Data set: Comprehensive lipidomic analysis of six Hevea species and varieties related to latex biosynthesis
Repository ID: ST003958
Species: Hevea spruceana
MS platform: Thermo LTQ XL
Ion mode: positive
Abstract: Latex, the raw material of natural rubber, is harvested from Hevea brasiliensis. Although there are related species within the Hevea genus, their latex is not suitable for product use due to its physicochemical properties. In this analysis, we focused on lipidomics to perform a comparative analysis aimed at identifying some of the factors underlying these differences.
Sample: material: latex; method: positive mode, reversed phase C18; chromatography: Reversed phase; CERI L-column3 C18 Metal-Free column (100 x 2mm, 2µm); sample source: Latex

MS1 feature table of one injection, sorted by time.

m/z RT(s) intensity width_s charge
349.2 708 2.6e3 10 -
497.2 713 5.2e3 41 -
331.2 713 3.8e3 24 -
504.1 713 2.1e3 8 -
203.2 714 2.5e3 11 -
762.3 715 3.1e3 8 -
621.2 715 2.6e3 10 -
415.0 716 6.8e3 173 -
221.1 716 3.1e3 18 -
427.1 716 2.0e3 11 -
595.2 717 5.8e3 87 -
639.2 717 4.1e3 51 -
349.2 717 3.6e3 9 -
297.1 717 2.8e3 10 -
519.2 719 2.8e3 14 -
219.2 720 3.4e3 8 -
239.1 720 1.5e3 7 -
401.1 722 3.0e3 59 -
1146.6 723 2.1e3 7 -
504.2 723 2.0e3 7 -
554.6 723 4.5e3 19 -
487.3 724 2.9e3 13 -
341.1 725 6.9e3 25 -
415.1 732 3.6e3 53 -
791.2 732 3.2e3 9 -
209.1 732 2.7e3 27 -
621.2 732 2.3e3 9 -
219.2 732 3.3e3 8 -
297.1 732 3.0e3 12 -
1011.5 733 6.1e3 24 -
281.0 733 4.4e3 18 -
687.2 734 3.5e3 21 -
519.2 735 3.8e3 19 -
1011.0 737 3.0e3 11 -
349.2 737 2.8e3 10 -
401.0 738 3.2e3 3 -
1006.8 739 2.7e3 9 -
485.4 740 4.3e3 28 -
580.6 743 3.6e3 24 -
221.1 744 3.7e3 32 -
596.2 744 2.9e3 8 -
341.1 746 4.7e3 5 -
299.1 748 6.7e3 53 -
401.1 749 3.7e3 68 -
281.1 749 4.0e3 61 -
745.3 750 2.7e3 23 -
297.1 751 2.9e3 22 -
356.1 751 2.6e3 27 -
209.1 751 2.3e3 11 -
1134.5 753 4.4e3 7 -
714.2 754 2.1e3 9 -
445.1 757 5.2e3 19 -
281.1 758 4.9e3 31 -
1146.6 758 2.8e3 56 -
372.1 759 1.9e3 17 -
223.1 761 6.8e3 37 -
341.1 763 6.4e3 11 -
584.4 765 6.0e3 7 -
762.3 766 3.4e3 56 -
359.0 767 5.8e3 78 -
1260.6 767 3.1e3 7 -
534.6 768 3.4e3 36 -
225.0 768 2.5e3 5 -
639.2 768 2.4e3 22 -
504.1 768 1.6e3 10 -
1259.1 770 4.1e3 19 -
311.3 770 1.9e3 6 -
519.2 771 3.1e3 37 -
203.1 771 2.1e3 19 -
406.3 771 2.6e3 13 -
283.2 785 2.3e3 24 -
865.2 787 4.9e3 18 1
560.6 787 4.5e3 48 -
791.2 787 3.7e3 31 -
1260.6 789 2.0e3 19 -
519.2 790 3.2e3 15 -
205.1 790 1.6e3 22 -
203.2 791 3.1e3 43 -
225.0 792 3.0e3 32 -
483.4 793 3.3e3 22 -
688.5 793 2.6e3 17 -
698.2 794 6.1e3 39 -
716.5 794 5.6e3 13 1
504.1 794 2.2e3 10 -
693.5 794 6.1e3 13 1
532.4 794 3.6e3 114 -
807.2 794 2.5e3 35 -
413.3 795 6.1e3 10 -
744.4 797 4.4e3 8 -
221.1 800 3.9e3 77 -
219.2 802 3.7e3 95 -
209.1 804 5.7e3 30 -
231.1 804 3.2e3 24 -
745.3 805 3.3e3 33 -
687.2 806 3.4e3 75 -
356.1 806 3.2e3 26 -
416.0 806 2.7e3 16 -
430.1 807 2.4e3 8 -
281.1 815 4.1e3 40 -
393.3 815 3.7e3 21 -
